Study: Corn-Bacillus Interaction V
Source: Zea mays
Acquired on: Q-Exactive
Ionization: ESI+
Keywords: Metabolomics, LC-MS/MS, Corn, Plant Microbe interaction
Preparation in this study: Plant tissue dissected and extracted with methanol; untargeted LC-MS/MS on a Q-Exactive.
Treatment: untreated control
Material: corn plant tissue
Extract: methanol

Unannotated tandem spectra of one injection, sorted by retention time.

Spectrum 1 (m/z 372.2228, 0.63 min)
89.061 ... 3
103.075 ... 17
110.061 ... 1
117.035 ... 2
127.040 ... 3
133.087 ... 3
135.044 ... 6
138.057 ... 5
145.028 ... 9
163.039 ... 100
164.043 ... 10
165.112 ... 41
166.050 ... 12
166.118 ... 3
168.032 ... 3
194.047 ... 1
211.060 ... 2
372.223 ... 9

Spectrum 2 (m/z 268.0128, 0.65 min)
116.966 ... 17
130.982 ... 49
136.064 ... 8
155.002 ... 37
157.035 ... 24
158.999 ... 9
159.050 ... 16
164.017 ... 23
168.983 ... 8
173.012 ... 68
175.030 ... 17
175.048 ... 16
177.061 ... 10
180.011 ... 49
182.027 ... 10
182.999 ... 13
185.029 ... 14
186.991 ... 47
191.025 ... 11
196.995 ... 16
198.064 ... 12
201.007 ... 39
203.040 ... 20
205.002 ... 24
208.046 ... 10
219.018 ... 57
226.056 ... 42
226.987 ... 9
237.028 ... 16
244.066 ... 17
244.997 ... 76
247.034 ... 13
250.966 ... 13
252.035 ... 14
263.007 ... 100
264.011 ... 9

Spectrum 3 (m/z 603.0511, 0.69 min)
88.992 ... 2
152.058 ... 2
155.002 ... 8
157.017 ... 7
161.014 ... 2
163.041 ... 2
168.982 ... 2
173.012 ... 16
175.028 ... 11
182.999 ... 6
186.994 ... 17
201.007 ... 52
202.012 ... 2
205.003 ... 8
219.018 ... 73
220.025 ... 5
226.990 ... 8
237.028 ... 12
244.974 ... 4
244.997 ... 71
246.000 ... 7
262.982 ... 6
263.007 ... 100
264.011 ... 10
268.018 ... 2
281.022 ... 5
281.149 ... 10
283.054 ... 2
313.028 ... 4
371.030 ... 9
383.000 ... 2
397.015 ... 6
401.008 ... 3
415.018 ... 41
416.022 ... 9
433.028 ... 7

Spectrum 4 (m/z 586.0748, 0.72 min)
84.960 ... 5
98.976 ... 6
116.987 ... 7
128.987 ... 7
136.063 ... 8
179.999 ... 5
194.014 ... 6
198.010 ... 7
201.009 ... 5
210.010 ... 5
212.026 ... 22
219.018 ... 25
226.003 ... 35
237.032 ... 17
238.005 ... 14
240.018 ... 55
244.016 ... 23
245.000 ... 19
253.977 ... 6
254.001 ... 16
256.013 ... 50
258.029 ... 30
262.005 ... 11
263.011 ... 36
274.028 ... 7
280.013 ... 46
281.021 ... 6
287.012 ... 17
296.011 ... 13
298.029 ... 19
305.023 ... 6
338.023 ... 8
362.024 ... 17
398.026 ... 21
406.009 ... 100
407.019 ... 16

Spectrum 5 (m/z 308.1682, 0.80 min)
84.081 ... 6
105.070 ... 2
116.107 ... 1
122.097 ... 2
128.107 ... 3
144.102 ... 1
216.102 ... 4
217.106 ... 2
261.160 ... 58
262.108 ... 1
262.163 ... 25
263.166 ... 3
290.160 ... 1
308.168 ... 100

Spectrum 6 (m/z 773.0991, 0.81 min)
144.960 ... 20
152.035 ... 27
158.974 ... 40
167.975 ... 39
186.970 ... 23
195.969 ... 100
207.969 ... 32
210.960 ... 23
211.964 ... 28
213.983 ... 23
216.980 ... 43
223.964 ... 34
225.980 ... 82
229.978 ... 21
234.990 ... 93
235.967 ... 52
241.975 ... 70
251.959 ... 57
252.967 ... 94
253.975 ... 60
265.974 ... 24
269.969 ... 51
277.975 ... 82
289.974 ... 28
295.985 ... 45
319.991 ... 21
328.985 ... 21
346.996 ... 38
356.987 ... 24
374.999 ... 31
396.008 ... 19
398.017 ... 24
413.005 ... 79
414.009 ... 40
430.979 ... 27
465.991 ... 26

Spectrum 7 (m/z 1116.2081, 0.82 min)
84.961 ... 11
198.011 ... 14
210.011 ... 11
226.003 ... 32
238.002 ... 22
240.018 ... 36
244.013 ... 22
247.987 ... 21
256.013 ... 51
258.028 ... 21
262.006 ... 14
263.986 ... 10
265.997 ... 57
268.012 ... 22
280.013 ... 100
281.021 ... 11
284.012 ... 9
296.012 ... 12
298.023 ... 64
308.012 ... 10
322.030 ... 17
338.018 ... 18
350.024 ... 10
356.036 ... 9
359.020 ... 15
371.026 ... 9
377.035 ... 11
382.052 ... 11
399.021 ... 14
401.029 ... 24
417.024 ... 21
457.019 ... 45
475.033 ... 21
517.050 ... 12
577.061 ... 60
578.078 ... 14

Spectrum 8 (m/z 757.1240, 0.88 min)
84.960 ... 15
98.976 ... 8
185.042 ... 11
198.007 ... 14
210.007 ... 12
226.002 ... 38
228.018 ... 9
238.002 ... 25
240.018 ... 37
244.013 ... 23
247.987 ... 20
254.001 ... 11
256.013 ... 51
258.029 ... 24
262.002 ... 14
263.982 ... 13
265.997 ... 59
268.013 ... 22
274.024 ... 12
280.013 ... 100
281.020 ... 11
284.008 ... 14
296.009 ... 13
298.023 ... 60
322.023 ... 17
338.019 ... 13
340.035 ... 8
350.019 ... 8
359.019 ... 13
371.021 ... 11
399.014 ... 13
401.028 ... 21
417.025 ... 19
457.019 ... 42
475.030 ... 24
577.064 ... 13

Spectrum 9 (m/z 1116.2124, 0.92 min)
212.025 ... 7
226.003 ... 34
238.006 ... 22
240.022 ... 34
244.016 ... 24
247.990 ... 19
254.000 ... 15
256.017 ... 32
258.031 ... 10
262.006 ... 19
265.998 ... 68
268.018 ... 28
274.027 ... 7
280.013 ... 100
281.019 ... 9
284.011 ... 8
296.011 ... 8
298.023 ... 71
320.011 ... 8
322.029 ... 31
338.023 ... 7
350.024 ... 8
359.026 ... 20
371.024 ... 10
382.050 ... 21
383.025 ... 7
399.018 ... 10
401.038 ... 27
417.031 ... 10
419.043 ... 10
457.020 ... 45
458.073 ... 7
475.040 ... 34
577.061 ... 76
578.078 ... 22
595.084 ... 7

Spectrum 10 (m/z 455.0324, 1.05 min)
83.050 ... 1
111.045 ... 6
135.045 ... 2
145.029 ... 3
147.046 ... 4
153.057 ... 4
157.050 ... 11
158.976 ... 2
163.039 ... 44
164.045 ... 5
171.065 ... 46
186.971 ... 1
216.982 ... 1
220.062 ... 2
234.972 ... 5
234.994 ... 4
235.968 ... 6
237.008 ... 9
251.113 ... 1
252.983 ... 5
255.020 ... 1
269.973 ... 2
275.976 ... 5
276.981 ... 2
277.978 ... 4
294.063 ... 5
294.095 ... 100
295.097 ... 7
302.999 ... 2
305.970 ... 1
330.995 ... 2
393.057 ... 2
409.028 ... 5
411.067 ... 2
429.076 ... 3
439.062 ... 2

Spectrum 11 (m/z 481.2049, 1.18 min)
140.069 ... 9
163.042 ... 4
259.125 ... 4
259.996 ... 3
277.129 ... 68
278.136 ... 11
302.124 ... 25
303.128 ... 5
319.151 ... 100
320.154 ... 22
390.054 ... 15
455.828 ... 4
471.874 ... 3
473.779 ... 4
481.205 ... 29

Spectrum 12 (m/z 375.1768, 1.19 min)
85.029 ... 4
86.097 ... 2
91.055 ... 2
97.029 ... 3
110.061 ... 34
119.051 ... 12
120.053 ... 2
126.056 ... 3
135.094 ... 2
136.041 ... 2
140.036 ... 8
140.071 ... 18
147.044 ... 84
148.049 ... 29
150.057 ... 9
152.035 ... 18
163.042 ... 10
168.066 ... 100
169.072 ... 11
180.029 ... 51
185.023 ... 3
194.048 ... 9
198.040 ... 16
213.077 ... 8
213.113 ... 2
214.076 ... 9

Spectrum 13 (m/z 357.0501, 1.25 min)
90.977 ... 4
98.976 ... 11
116.986 ... 4
119.050 ... 13
128.988 ... 4
143.003 ... 4
146.997 ... 4
147.044 ... 88
148.049 ... 12
151.817 ... 3
161.014 ... 6
163.041 ... 7
164.044 ... 7
170.998 ... 4
178.051 ... 4
195.066 ... 12
196.100 ... 3
201.009 ... 5
219.018 ... 79
220.025 ... 3
232.996 ... 4
237.028 ... 100
238.035 ... 6
263.027 ... 12
268.995 ... 6
311.042 ... 27
312.051 ... 4
329.054 ... 63
330.061 ... 5
347.067 ... 4

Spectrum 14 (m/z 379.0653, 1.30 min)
79.081 ... 3
86.021 ... 2
137.061 ... 2
140.069 ... 16
147.046 ... 32
169.026 ... 25
215.019 ... 4
230.738 ... 3
232.930 ... 7
233.027 ... 100
234.033 ... 3
246.253 ... 2
379.063 ... 21

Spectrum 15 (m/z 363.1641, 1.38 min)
81.013 ... 1
149.025 ... 12
201.113 ... 10
203.055 ... 3
204.935 ... 2
219.053 ... 3
232.931 ... 3
250.942 ... 3
353.659 ... 2
363.163 ... 100

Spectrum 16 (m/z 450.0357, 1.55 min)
85.029 ... 4
91.050 ... 3
91.055 ... 11
97.030 ... 5
127.041 ... 4
163.039 ... 27
174.994 ... 3
184.976 ... 23
202.990 ... 20
211.030 ... 4
219.001 ... 4
220.225 ... 3
237.011 ... 31
255.017 ... 100
256.025 ... 10
273.028 ... 73
274.036 ... 11
294.137 ... 3
321.034 ... 15
339.046 ... 17
365.024 ... 6
400.446 ... 3

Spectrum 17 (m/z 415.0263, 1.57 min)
85.029 ... 3
89.039 ... 2
91.925 ... 2
96.954 ... 1
97.029 ... 2
103.014 ... 3
109.030 ... 1
117.034 ... 3
119.008 ... 17
127.040 ... 2
127.926 ... 2
132.987 ... 52
135.046 ... 7
144.989 ... 3
145.031 ... 8
147.005 ... 2
152.022 ... 2
163.039 ... 100
164.045 ... 8
168.031 ... 3
172.984 ... 3
223.021 ... 2
225.014 ... 11
234.983 ... 18
235.111 ... 2
247.015 ... 2
252.996 ... 2
283.023 ... 6
305.026 ... 2
415.028 ... 3

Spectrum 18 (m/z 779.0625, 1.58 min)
100.992 ... 3
112.992 ... 4
131.003 ... 8
132.982 ... 3
135.046 ... 9
145.029 ... 4
149.014 ... 3
150.993 ... 9
158.999 ... 14
163.039 ... 98
164.045 ... 9
177.009 ... 12
184.978 ... 4
190.988 ... 3
202.989 ... 9
219.000 ... 11
220.999 ... 9
237.007 ... 100
238.014 ... 8
255.018 ... 40
264.991 ... 11
273.006 ... 3
273.033 ... 14
275.026 ... 4
277.005 ... 5
283.001 ... 9
293.036 ... 4
295.016 ... 4
303.020 ... 3
313.028 ... 3
322.995 ... 3
409.016 ... 14
436.987 ... 15
454.999 ... 40
456.004 ... 5
706.066 ... 3

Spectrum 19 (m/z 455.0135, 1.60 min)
85.052 ... 2
135.045 ... 6
145.030 ... 3
158.999 ... 7
163.039 ... 70
164.045 ... 3
177.009 ... 4
177.056 ... 2
184.978 ... 3
202.988 ... 4
205.044 ... 2
211.031 ... 6
219.000 ... 13
220.003 ... 2
236.985 ... 6
237.007 ... 90
238.012 ... 12
239.014 ... 2
254.993 ... 6
255.018 ... 100
256.021 ... 13
264.987 ... 2
273.028 ... 76
274.037 ... 8
276.163 ... 2
293.036 ... 2
295.017 ... 2
303.020 ... 4
305.027 ... 2
316.078 ... 2
321.033 ... 10
335.009 ... 3
339.045 ... 10

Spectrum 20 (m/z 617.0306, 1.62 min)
100.992 ... 6
112.991 ... 7
131.002 ... 13
132.981 ... 8
135.046 ... 6
145.031 ... 7
149.012 ... 8
150.991 ... 27
158.997 ... 14
163.039 ... 100
164.043 ... 10
169.005 ... 6
177.007 ... 22
190.989 ... 9
202.989 ... 6
207.020 ... 4
208.997 ... 9
219.000 ... 9
219.021 ... 5
220.997 ... 16
229.006 ... 5
237.007 ... 46
238.015 ... 6
246.980 ... 6
247.017 ... 4
255.017 ... 20
264.986 ... 27
273.028 ... 9
277.006 ... 5
282.997 ... 12
322.998 ... 6
334.999 ... 6
381.006 ... 4
436.988 ... 11
454.998 ... 52
456.002 ... 8

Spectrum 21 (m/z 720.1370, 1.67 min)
163.040 ... 5
164.037 ... 10
185.045 ... 5
188.032 ... 9
231.014 ... 1
240.020 ... 1
350.044 ... 4
350.085 ... 100
351.089 ... 14
366.081 ... 7
395.131 ... 10

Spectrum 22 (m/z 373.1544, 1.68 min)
85.029 ... 16
86.097 ... 3
91.927 ... 2
97.029 ... 3
99.081 ... 2
117.091 ... 37
118.096 ... 7
119.050 ... 3
120.045 ... 3
120.053 ... 2
127.040 ... 7
145.029 ... 2
145.051 ... 2
147.044 ... 85
148.040 ... 20
148.049 ... 36
149.043 ... 2
152.036 ... 3
163.041 ... 9
164.036 ... 7
166.050 ... 30
175.134 ... 2
177.056 ... 5
178.051 ... 2
193.143 ... 60
194.019 ... 2
194.045 ... 100
194.147 ... 11
195.051 ... 8
195.138 ... 14
201.037 ... 17
203.053 ... 11
212.058 ... 8
213.114 ... 8
227.019 ... 2
329.126 ... 3

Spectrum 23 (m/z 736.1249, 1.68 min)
113.022 ... 1
147.045 ... 1
148.041 ... 1
163.039 ... 8
185.042 ... 12
186.020 ... 4
191.061 ... 2
203.055 ... 3
231.011 ... 9
231.052 ... 4
232.073 ... 1
233.081 ... 1
240.022 ... 4
249.105 ... 5
258.031 ... 1
264.022 ... 4
282.032 ... 2
322.026 ... 1
349.083 ... 1
350.090 ... 4
366.016 ... 3
366.080 ... 100
367.083 ... 16
379.971 ... 1
393.050 ... 3
393.151 ... 7
394.048 ... 1
395.019 ... 2
395.131 ... 23
556.063 ... 1

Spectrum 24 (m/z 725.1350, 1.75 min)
84.960 ... 6
119.049 ... 5
139.063 ... 6
140.070 ... 6
147.044 ... 100
148.048 ... 6
164.034 ... 4
194.015 ... 3
210.007 ... 12
212.026 ... 4
222.008 ... 9
224.023 ... 6
228.018 ... 5
231.992 ... 8
238.006 ... 5
240.018 ... 22
242.037 ... 3
250.002 ... 13
252.022 ... 3
258.029 ... 5
263.033 ... 4
264.017 ... 7
280.013 ... 4
282.029 ... 4
298.023 ... 6
322.024 ... 4
367.025 ... 5
381.115 ... 8
385.034 ... 10
403.044 ... 6
425.030 ... 22
426.032 ... 6
443.040 ... 28
444.043 ... 6
485.049 ... 7
545.073 ... 10

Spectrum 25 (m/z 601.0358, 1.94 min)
86.097 ... 100
97.029 ... 3
119.050 ... 6
132.103 ... 3
147.044 ... 41
148.050 ... 3
149.014 ... 4
150.056 ... 5
150.992 ... 5
158.998 ... 3
166.052 ... 11
177.009 ... 4
177.056 ... 5
178.050 ... 47
179.055 ... 4
196.063 ... 15
208.065 ... 3
222.079 ... 3
228.163 ... 5
239.026 ... 10
245.162 ... 5
245.186 ... 48
251.737 ... 3
257.034 ... 4
264.989 ... 5
278.178 ... 3
312.102 ... 4
352.218 ... 10
370.228 ... 10
391.091 ... 10
421.277 ... 10
436.999 ... 4
439.284 ... 3
455.006 ... 13
556.394 ... 3
583.335 ... 12

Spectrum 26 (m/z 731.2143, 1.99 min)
85.029 ... 1
124.039 ... 2
150.055 ... 11
166.050 ... 17
167.054 ... 2
178.050 ... 100
179.053 ... 11
194.045 ... 20
195.048 ... 2
196.060 ... 27
197.064 ... 3
212.055 ... 7

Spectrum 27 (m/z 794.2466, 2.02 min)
85.028 ... 2
123.044 ... 1
137.047 ... 3
153.054 ... 5
164.034 ... 2
166.050 ... 18
167.053 ... 1
168.066 ... 2
179.057 ... 1
181.037 ... 11
194.045 ... 19
195.048 ... 2
196.060 ... 61
197.064 ... 6
212.055 ... 11
213.059 ... 1
224.055 ... 100
225.059 ... 13
226.060 ... 1
242.066 ... 48
243.069 ... 6
447.346 ... 2

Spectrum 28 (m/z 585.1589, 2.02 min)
85.029 ... 3
95.049 ... 4
97.028 ... 1
110.060 ... 7
122.060 ... 4
123.044 ... 4
138.055 ... 5
145.029 ... 1
151.027 ... 2
166.050 ... 93
167.053 ... 10
177.055 ... 3
194.045 ... 100
195.048 ... 13
196.062 ... 1
212.055 ... 29
213.059 ... 3
224.056 ... 2
447.348 ... 3

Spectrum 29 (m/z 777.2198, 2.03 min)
85.028 ... 2
95.049 ... 3
110.060 ... 4
122.060 ... 3
123.044 ... 5
125.059 ... 1
136.039 ... 1
137.047 ... 5
138.055 ... 4
151.026 ... 1
153.054 ... 5
164.034 ... 2
165.042 ... 1
166.050 ... 92
167.053 ... 8
168.066 ... 1
179.057 ... 2
181.037 ... 13
182.041 ... 1
194.045 ... 100
195.048 ... 11
196.060 ... 61
197.064 ... 7
212.055 ... 41
213.059 ... 4
224.055 ... 96
225.059 ... 12
242.066 ... 22
243.069 ... 3
447.346 ... 2

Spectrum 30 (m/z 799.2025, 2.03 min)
113.021 ... 2
136.039 ... 2
166.050 ... 4
169.047 ... 3
185.042 ... 80
186.046 ... 6
190.047 ... 2
191.055 ... 14
203.052 ... 17
209.985 ... 6
218.043 ... 3
224.972 ... 2
231.048 ... 47
232.051 ... 4
234.991 ... 2
237.980 ... 1
239.995 ... 3
246.037 ... 3
249.980 ... 2
255.990 ... 2
265.974 ... 2
266.982 ... 5
267.990 ... 2
283.984 ... 1
291.990 ... 3
310.000 ... 1
375.029 ... 2
396.090 ... 14
397.093 ... 3
409.098 ... 3
426.101 ... 100
427.021 ... 2
427.104 ... 21
428.107 ... 3
494.025 ... 2
495.084 ... 2

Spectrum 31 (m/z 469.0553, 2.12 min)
84.961 ... 33
85.029 ... 9
123.045 ... 9
140.070 ... 11
153.056 ... 11
157.052 ... 27
158.974 ... 43
163.041 ... 9
166.052 ... 35
171.065 ... 66
176.987 ... 21
178.052 ... 11
183.067 ... 10
186.972 ... 8
209.986 ... 9
216.983 ... 29
234.116 ... 26
234.990 ... 100
237.982 ... 12
239.998 ... 25
249.983 ... 30
255.993 ... 12
279.993 ... 11
283.989 ... 20
291.995 ... 47
298.004 ... 9
303.994 ... 11
306.007 ... 11
307.122 ... 11
307.156 ... 21
307.988 ... 8
309.134 ... 9
310.005 ... 24
319.988 ... 11
334.006 ... 8
382.029 ... 11

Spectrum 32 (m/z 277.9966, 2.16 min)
81.071 ... 1
84.960 ... 100
85.964 ... 1
86.097 ... 23
95.086 ... 2
97.065 ... 4
102.970 ... 23
115.075 ... 3
120.981 ... 10
125.061 ... 1
147.082 ... 2
149.026 ... 3
158.998 ... 1
166.088 ... 2
219.059 ... 1
228.022 ... 2
240.017 ... 4
258.029 ... 3
268.017 ... 2
277.997 ... 3

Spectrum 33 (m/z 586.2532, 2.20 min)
93.034 ... 5
106.042 ... 6
119.050 ... 9
121.066 ... 6
125.061 ... 7
127.040 ... 9
131.050 ... 15
140.069 ... 7
147.046 ... 18
149.060 ... 29
151.077 ... 6
153.092 ... 8
161.061 ... 8
163.078 ... 5
167.071 ... 38
173.121 ... 5
175.077 ... 16
177.055 ... 38
179.072 ... 8
181.088 ... 23
187.078 ... 19
191.072 ... 8
191.110 ... 6
193.124 ... 7
205.086 ... 45
206.091 ... 5
209.081 ... 100
209.119 ... 5
210.086 ... 8
211.136 ... 22
227.128 ... 35
229.147 ... 25
235.098 ... 8
245.142 ... 19
295.153 ... 20
313.162 ... 26

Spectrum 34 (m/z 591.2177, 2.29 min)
85.029 ... 6
175.037 ... 5
185.042 ... 2
217.047 ... 2
219.063 ... 5
232.071 ... 25
233.076 ... 3
267.120 ... 100
268.123 ... 16
269.126 ... 1
299.054 ... 6
323.056 ... 2
327.049 ... 3
351.105 ... 15
352.109 ... 3
365.121 ... 11
366.125 ... 3
369.151 ... 1
429.174 ... 63
430.177 ... 13
431.183 ... 3
561.193 ... 1
591.211 ... 63

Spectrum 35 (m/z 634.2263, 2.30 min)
93.034 ... 10
93.071 ... 1
106.042 ... 6
121.066 ... 11
125.060 ... 7
140.069 ... 1
145.031 ... 1
147.046 ... 1
149.060 ... 31
150.065 ... 3
153.091 ... 9
160.076 ... 6
163.041 ... 1
167.073 ... 1
177.055 ... 29
178.061 ... 4
181.086 ... 25
182.092 ... 2
198.056 ... 8
209.081 ... 100
210.085 ... 14
216.063 ... 22
246.054 ... 1
447.354 ... 2
473.143 ... 8

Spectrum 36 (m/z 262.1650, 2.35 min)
84.960 ... 100
85.029 ... 7
95.050 ... 1
97.029 ... 5
102.970 ... 21
120.981 ... 9
124.114 ... 3
149.050 ... 3
150.056 ... 3
158.976 ... 1
165.043 ... 1
166.050 ... 8
168.138 ... 14
169.143 ... 1
174.971 ... 5
178.053 ... 6
181.993 ... 1
186.149 ... 30
187.155 ... 4
209.988 ... 5
229.137 ... 4
237.982 ... 1
239.998 ... 1
240.019 ... 1

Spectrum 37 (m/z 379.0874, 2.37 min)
79.016 ... 6
83.011 ... 20
84.018 ... 4
95.010 ... 51
96.018 ... 46
97.026 ... 62
107.010 ... 9
110.034 ... 8
111.005 ... 5
111.042 ... 9
112.013 ... 6
113.021 ... 56
114.029 ... 10
123.042 ... 5
125.021 ... 38
127.037 ... 40
128.045 ... 14
139.037 ... 15
141.052 ... 61
142.056 ... 4
151.037 ... 7
155.032 ... 8
156.039 ... 8
157.047 ... 47
158.055 ... 9
168.039 ... 7
169.047 ... 100
170.051 ... 8
185.042 ... 8
186.050 ... 8
190.045 ... 4
200.032 ... 6
201.037 ... 4
216.027 ... 11
218.042 ... 6
379.088 ... 22

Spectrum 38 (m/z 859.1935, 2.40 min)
84.960 ... 41
98.975 ... 31
110.977 ... 11
116.986 ... 16
128.986 ... 22
143.002 ... 12
144.981 ... 16
146.996 ... 12
158.999 ... 14
161.012 ... 23
162.991 ... 21
170.999 ... 15
177.010 ... 17
184.004 ... 15
186.992 ... 14
189.007 ... 12
201.007 ... 24
205.002 ... 12
219.018 ... 100
237.028 ... 96
247.012 ... 81
251.010 ... 16
265.023 ... 77
268.013 ... 32
269.019 ... 13
286.023 ... 14
293.017 ... 11
294.028 ... 33
304.012 ... 31
312.038 ... 20
322.024 ... 13
363.060 ... 18
395.052 ... 19
413.062 ... 14
441.058 ... 61
442.062 ... 13

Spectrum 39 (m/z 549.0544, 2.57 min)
295.059 ... 12
307.060 ... 23
325.071 ... 14
337.070 ... 38
338.074 ... 8
349.071 ... 18
359.008 ... 14
363.086 ... 10
375.086 ... 15
377.018 ... 100
378.022 ... 19
379.081 ... 38
380.085 ... 12
387.087 ... 18
391.081 ... 14
395.029 ... 23
405.097 ... 36
406.100 ... 15
409.092 ... 16
423.108 ... 26
427.103 ... 15
429.097 ... 12
433.091 ... 14
445.121 ... 11
447.108 ... 11
451.102 ... 20
459.107 ... 21
469.113 ... 20
470.117 ... 8
477.118 ... 24
495.129 ... 57
496.132 ... 21
503.050 ... 36
504.053 ... 11
513.139 ... 42
514.142 ... 13

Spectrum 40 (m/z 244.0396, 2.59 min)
75.045 ... 3
81.071 ... 4
84.961 ... 4
86.097 ... 5
95.086 ... 4
97.066 ... 5
105.035 ... 6
107.050 ... 4
109.066 ... 3
111.045 ... 5
113.024 ... 4
121.102 ... 4
145.104 ... 4
147.045 ... 5
149.098 ... 4
151.077 ... 3
165.093 ... 3
166.051 ... 5
167.109 ... 11
169.088 ... 11
176.110 ... 17
179.996 ... 25
181.124 ... 4
191.109 ... 4
197.015 ... 14
198.007 ... 100
199.012 ... 4
215.025 ... 4
216.022 ... 14
220.996 ... 5
226.146 ... 4
